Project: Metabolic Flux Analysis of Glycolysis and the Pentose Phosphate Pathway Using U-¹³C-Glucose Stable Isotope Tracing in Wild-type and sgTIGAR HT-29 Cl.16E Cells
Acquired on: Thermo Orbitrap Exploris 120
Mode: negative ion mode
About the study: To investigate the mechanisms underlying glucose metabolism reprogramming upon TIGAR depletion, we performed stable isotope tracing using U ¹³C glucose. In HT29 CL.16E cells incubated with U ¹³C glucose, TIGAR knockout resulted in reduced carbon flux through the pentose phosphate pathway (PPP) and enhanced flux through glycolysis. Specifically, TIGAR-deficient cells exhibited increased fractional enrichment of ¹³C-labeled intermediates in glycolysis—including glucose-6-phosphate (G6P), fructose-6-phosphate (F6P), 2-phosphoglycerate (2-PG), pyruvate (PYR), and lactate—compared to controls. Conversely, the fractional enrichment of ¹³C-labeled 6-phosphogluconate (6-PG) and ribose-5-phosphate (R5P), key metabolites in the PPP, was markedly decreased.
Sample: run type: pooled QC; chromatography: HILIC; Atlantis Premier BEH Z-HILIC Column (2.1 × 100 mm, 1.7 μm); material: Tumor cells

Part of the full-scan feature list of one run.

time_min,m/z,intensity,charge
5.64,116.929,7.7e5,-
5.64,398.022,4.7e5,1
5.64,168.981,3.9e5,-
5.64,839.076,3.7e5,-
5.64,543.064,3.7e5,-
5.64,828.085,3.0e5,2
5.64,985.612,2.5e5,2
5.64,974.120,2.1e5,2
5.64,675.022,2.0e5,-
5.64,174.041,1.8e6,1
5.64,168.043,7.9e5,-
5.64,89.024,6.5e5,1
5.64,156.030,5.7e5,1
5.64,687.034,2.5e5,-
5.64,665.052,2.4e5,1
5.64,131.035,2.2e5,-
5.65,128.035,8.3e5,-
5.65,504.077,2.3e5,-
5.66,243.099,4.2e5,-
5.66,232.007,2.1e5,-
5.66,250.046,1.9e5,-
5.66,603.018,1.8e5,1
5.66,146.966,1.5e6,-
5.66,168.043,8.8e5,-
5.66,143.991,2.2e5,-
5.66,305.023,1.8e5,-
5.66,116.929,8.7e5,-
5.66,360.971,3.4e5,-
5.66,272.883,3.2e5,-
5.66,85.029,2.8e5,-
5.66,203.023,2.0e5,-
5.67,133.014,9.2e5,-
5.67,229.083,3.2e5,-
5.67,282.958,3.0e5,-
5.67,415.062,3.0e5,-
5.67,111.009,1.0e6,-
5.67,456.846,6.9e5,-
5.67,647.111,4.1e5,-
5.67,433.003,3.4e5,-
5.67,304.061,3.4e5,-
5.67,160.025,2.5e5,-
5.67,136.007,2.3e5,-
5.67,173.009,2.1e5,-
5.67,124.007,1.9e5,-
5.68,202.969,1.1e6,-
5.68,453.018,7.1e5,-
5.68,411.021,6.6e5,-
5.68,168.981,4.7e5,-
5.68,226.996,4.0e5,-
5.68,229.012,3.9e5,-
5.68,458.948,2.3e5,-
5.68,273.038,8.7e5,-
5.68,550.995,3.5e5,-
5.68,308.978,2.0e5,-
5.69,393.109,1.1e6,-
5.69,552.960,2.8e5,-
5.69,518.845,2.6e5,-
5.69,264.952,2.6e5,-
5.69,280.946,2.0e5,-
5.69,211.001,1.9e5,-
5.69,488.877,1.3e6,-
5.69,412.870,1.2e6,-
5.69,397.890,9.0e5,-
5.69,416.850,7.7e5,-
5.69,202.932,7.0e5,-
5.69,330.879,5.8e5,-
5.69,318.920,5.6e5,-
5.69,177.940,4.8e5,-
5.69,684.831,4.8e5,-
5.69,634.745,3.4e5,-
5.69,420.868,3.1e5,-
5.69,554.779,3.0e5,-
5.69,618.785,2.7e5,-
5.69,782.808,2.3e5,-
5.69,279.949,2.1e5,-
5.69,428.847,2.0e5,-
5.70,316.869,1.8e6,-
5.70,586.854,8.0e5,-
5.70,804.218,6.8e5,-
5.70,232.902,5.5e5,-
5.70,804.790,5.0e5,-
5.70,298.858,4.8e5,-
5.70,652.756,3.5e5,-
5.70,428.856,3.2e5,-
5.70,481.977,2.9e5,-
5.70,496.863,2.2e5,-
5.70,505.988,2.1e5,-
5.70,521.983,7.0e5,-
5.70,848.753,2.8e5,-
5.70,376.926,2.7e5,-
5.70,184.986,2.4e5,-
5.70,605.193,2.3e5,-
5.70,458.810,2.3e5,-
5.70,452.802,1.9e5,-
5.71,415.845,1.0e6,-
5.71,534.805,8.3e5,-
5.71,556.787,6.3e5,-
5.71,676.745,3.2e5,-
5.71,120.032,3.0e5,-
5.71,434.852,2.8e5,-
5.71,754.704,2.4e5,-
5.71,258.927,2.3e5,-
5.71,196.899,1.9e5,-
5.71,203.087,1.7e6,-
5.71,296.895,1.0e6,-
5.71,416.843,8.4e5,-
5.71,260.939,6.1e5,-
5.71,608.836,4.7e5,-
5.71,826.772,3.5e5,-
5.71,339.992,3.0e5,-
5.71,201.071,9.5e5,-
5.71,510.859,5.8e5,-
5.71,532.829,2.4e5,-
5.71,538.819,2.0e5,-
5.71,946.730,1.9e5,-
5.72,434.864,1.8e6,-
5.72,706.813,3.6e5,-
5.72,474.813,2.9e5,-
5.72,732.722,2.7e5,-
5.72,513.822,2.6e5,-
5.72,300.909,2.2e5,-
5.72,607.245,2.0e5,-
5.72,532.841,1.3e6,-
5.72,610.799,4.9e5,-
5.72,654.764,4.2e5,-
5.72,203.074,2.4e5,-
5.73,254.913,1.3e6,-
5.73,174.947,1.2e6,-
5.73,728.795,4.5e5,-
5.73,548.815,2.2e5,-
5.73,188.953,2.0e5,-
5.73,679.806,1.9e5,-
5.73,296.869,1.8e5,-
5.74,229.012,1.5e6,-
5.74,356.862,2.5e5,-
5.74,352.861,2.4e5,-
5.74,581.829,2.0e5,-
5.74,535.037,1.3e6,1
5.74,668.816,1.9e5,-
5.75,152.986,8.8e5,-
5.75,630.818,8.4e5,-
5.75,326.989,2.8e5,-
5.75,690.797,2.3e5,-
5.75,211.001,2.0e5,-
5.75,80.965,1.9e5,-
5.76,194.900,1.1e6,-
5.76,201.025,9.6e5,-
5.76,322.044,9.1e5,-
5.76,486.042,1.9e5,-
5.76,711.117,4.8e5,1
5.76,831.076,3.6e5,-
5.76,509.988,2.9e5,-
5.77,733.099,5.1e5,1
5.77,750.777,4.4e5,-
5.77,370.054,3.6e5,-
5.77,635.122,2.2e5,-
5.77,870.736,2.1e5,-
5.77,336.887,1.5e6,-
5.77,554.823,7.8e5,-
5.77,166.975,6.2e5,-
5.77,318.877,6.0e5,-
5.77,450.838,3.1e5,-
5.77,674.782,2.6e5,-
5.77,168.981,2.5e5,-
5.77,570.797,2.0e5,-
5.78,652.800,6.4e5,-
5.78,456.846,5.8e5,-
5.78,296.983,2.6e5,-
5.78,198.893,9.1e5,1
5.78,179.884,4.3e5,-
5.78,134.895,2.5e5,-
5.78,576.805,2.3e5,-
5.78,772.759,2.1e5,-
5.79,194.900,1.5e6,-
5.79,174.988,2.4e5,-
5.79,176.890,2.3e5,-
5.79,296.820,3.6e5,1
5.80,804.966,5.8e5,-
5.80,782.985,5.7e5,-
5.80,265.148,5.3e5,-
5.80,902.943,2.7e5,-
5.80,924.924,2.5e5,-
5.80,115.004,9.4e5,-
5.80,706.989,8.6e5,1
5.80,323.029,6.9e5,1
5.80,563.032,5.1e5,1
5.80,700.981,3.3e5,-
5.80,259.013,1.9e5,-
5.80,241.012,1.7e6,1
5.80,111.009,1.1e6,-
5.80,664.973,8.3e5,-
5.80,141.263,3.4e5,-
5.80,643.958,2.3e5,-
5.80,547.923,2.1e5,-
5.81,798.065,9.5e5,1
5.81,545.981,5.3e5,-
5.81,427.964,3.8e5,-
5.81,566.123,3.7e5,1
5.81,525.941,2.0e5,-
5.81,192.018,1.1e6,-
5.81,535.038,5.2e5,1
5.81,639.000,4.7e5,-
5.81,448.004,4.6e5,-
5.81,659.040,3.7e5,-
5.81,130.087,3.2e5,-
5.82,150.971,8.9e5,-
5.82,637.058,6.5e5,1
5.82,508.013,5.9e5,-
5.82,987.119,1.9e5,-
5.82,89.024,6.8e5,-
5.82,71.014,5.5e5,-
5.82,848.094,2.7e5,-
5.83,519.041,1.4e6,1
5.83,112.052,1.0e6,-
5.83,443.046,9.6e5,1
5.83,730.077,8.8e5,1
5.83,941.113,6.4e5,1
5.83,523.012,2.8e5,-
5.83,387.972,2.8e5,-
5.83,200.947,2.8e5,-
5.83,614.089,2.4e5,-
5.83,887.100,2.2e5,-
5.83,102.970,2.2e5,-
5.83,843.136,1.6e6,1
5.83,232.010,1.5e6,-
5.83,654.082,1.2e6,1
5.83,501.031,1.0e6,1
5.83,114.056,3.3e5,-
5.83,403.054,3.2e5,-
5.83,271.984,2.7e5,-
5.83,892.126,1.8e5,-
5.84,120.981,1.7e6,-
5.84,158.925,1.3e6,-
5.84,195.992,1.1e6,1
5.84,308.005,1.0e6,-
5.84,865.118,1.0e6,1
5.84,752.060,8.1e5,1
5.84,311.977,6.8e5,-
5.84,377.034,5.9e5,2
5.84,755.075,5.6e5,1
5.84,963.095,4.9e5,1
5.84,470.058,3.6e5,-
5.84,676.064,2.4e5,-
5.84,850.036,3.3e5,1
5.84,774.042,3.3e5,-
5.84,409.954,2.8e5,-
5.84,985.077,2.0e5,-
5.84,322.045,2.0e5,-
5.85,541.023,7.1e5,-
5.85,405.982,2.5e5,-
5.85,300.866,1.9e5,-
5.85,120.981,1.1e6,-
5.85,329.987,6.9e5,1
5.85,356.999,3.4e5,-
5.85,872.018,3.1e5,-
5.85,563.005,2.7e5,-
5.85,112.052,1.1e6,-
5.85,358.948,1.0e6,1
5.85,424.049,6.7e5,1
5.85,351.969,4.4e5,-
5.85,497.102,4.0e5,1
5.85,427.964,3.2e5,-
5.85,660.983,2.9e5,-
5.85,165.040,2.5e5,-
5.85,758.959,2.3e5,-
5.85,134.895,2.1e5,-
5.85,179.056,2.0e5,-
5.86,116.929,3.8e5,-
5.86,194.900,3.6e5,-
5.86,449.946,2.7e5,-
5.86,198.893,1.9e5,-
5.86,270.029,1.3e6,1
5.86,318.877,5.4e5,-
5.86,240.018,2.9e5,-
5.86,547.923,2.7e5,-
5.86,88.988,2.1e5,-
5.86,667.883,2.0e5,-
5.86,569.905,1.9e5,-
5.87,89.024,7.2e5,-
5.87,274.872,2.5e5,-
5.87,219.062,7.4e5,1
5.87,216.928,4.9e5,-
5.87,233.078,2.9e5,-
5.87,545.981,2.9e5,-
5.88,336.887,4.7e5,-
5.88,314.905,2.1e5,-
5.88,576.805,2.6e5,-
5.88,121.030,2.2e5,-
5.88,489.073,2.1e5,1
5.89,256.013,1.3e6,1
5.89,203.067,4.5e5,1
5.89,456.846,3.8e5,-
5.89,165.019,3.3e5,-
5.89,434.864,2.2e5,-
5.89,194.906,1.5e6,-
5.89,89.024,6.1e5,-
5.89,272.883,3.3e5,-
5.89,111.009,1.4e6,-
5.89,85.029,4.6e5,-
5.89,149.009,3.4e5,-
5.89,238.910,2.8e5,-
5.90,195.906,2.2e5,1
5.90,116.929,6.4e5,-
5.90,121.030,3.1e5,-
5.91,154.966,4.8e5,-
5.91,134.895,3.8e5,-
5.91,134.018,4.6e5,-
5.92,378.981,3.5e5,1
5.92,134.047,4.9e5,-
5.92,130.023,3.4e5,-
5.93,116.007,2.0e5,-
5.93,174.947,1.9e5,-
5.93,282.958,4.9e5,1
5.93,200.955,2.1e5,-
5.93,365.520,2.0e5,2
5.94,289.033,9.7e5,1
5.94,605.194,2.4e5,1
5.95,134.895,3.6e5,-
5.95,260.892,2.9e5,-
5.95,146.966,3.0e5,-
5.95,198.918,2.7e5,-
5.95,364.961,2.7e5,-
5.95,342.895,2.2e5,-
5.96,134.047,5.7e5,1
5.96,362.051,5.4e5,1
5.96,319.044,3.9e5,1
5.96,168.043,1.9e5,-
5.96,116.929,5.8e5,-
5.97,134.018,7.5e5,-
5.97,138.971,3.5e5,-
5.97,132.030,2.2e5,-
5.97,94.981,1.9e5,-
5.98,74.025,9.0e5,-
5.98,239.017,6.8e5,1
5.98,120.013,4.0e5,1
5.98,178.973,3.5e5,-
5.98,583.061,3.1e5,-
5.98,88.040,8.1e5,-
5.98,545.105,3.4e5,-
5.98,241.060,2.9e5,-
5.98,387.117,2.6e5,1
5.98,766.127,2.5e5,1
5.98,146.046,2.2e5,-
5.99,209.030,3.6e5,-
5.99,149.009,2.4e5,-
5.99,744.145,1.8e5,-
5.99,122.985,5.7e5,-
5.99,750.153,2.6e5,1
5.99,668.150,2.5e5,-
5.99,463.102,2.0e5,-
6.00,185.057,1.1e6,-
6.00,813.260,6.6e5,-
6.00,73.041,4.2e5,-
6.00,728.171,3.5e5,1
6.00,153.031,3.3e5,-
6.00,114.020,2.2e5,-
6.00,351.104,2.0e5,-
6.00,171.041,9.6e5,1
6.00,87.009,4.0e5,-
6.00,974.344,3.0e5,1
6.00,1012.299,3.0e5,-
6.00,190.049,2.6e5,-
6.00,440.132,2.0e5,-
6.00,731.257,1.9e5,-
6.01,88.040,1.1e6,1
6.01,147.030,3.5e5,-
6.01,425.146,3.0e5,1
6.01,631.197,2.5e5,-
6.01,219.563,2.3e5,2
6.01,851.216,2.3e5,-
6.01,453.076,1.9e5,-
6.01,548.191,1.8e5,-
6.01,791.278,1.1e6,1
6.01,646.168,8.4e5,1
6.01,280.036,8.1e5,-
6.01,122.985,7.3e5,-
6.01,165.040,2.6e5,-
6.01,201.071,2.2e5,1
6.02,190.055,1.6e6,1
6.02,111.009,1.6e6,-
6.02,185.057,1.4e6,1
6.02,202.079,8.8e5,1
6.02,128.035,8.8e5,1
6.02,159.078,5.7e5,1
6.02,690.216,2.5e5,-
6.02,769.127,2.0e5,1
6.02,630.194,1.1e6,-
6.02,89.024,1.0e6,1
6.02,829.234,5.0e5,-
6.02,118.051,2.5e5,-
6.03,72.993,5.3e5,-
6.03,112.986,4.1e5,-
6.03,996.326,2.5e5,-
6.03,154.062,6.3e5,-
6.03,84.991,2.1e5,-
6.03,246.073,8.5e5,1
6.04,195.051,2.6e5,-
6.04,562.973,2.3e5,1
6.04,175.036,1.2e6,1
6.04,319.044,5.0e5,-
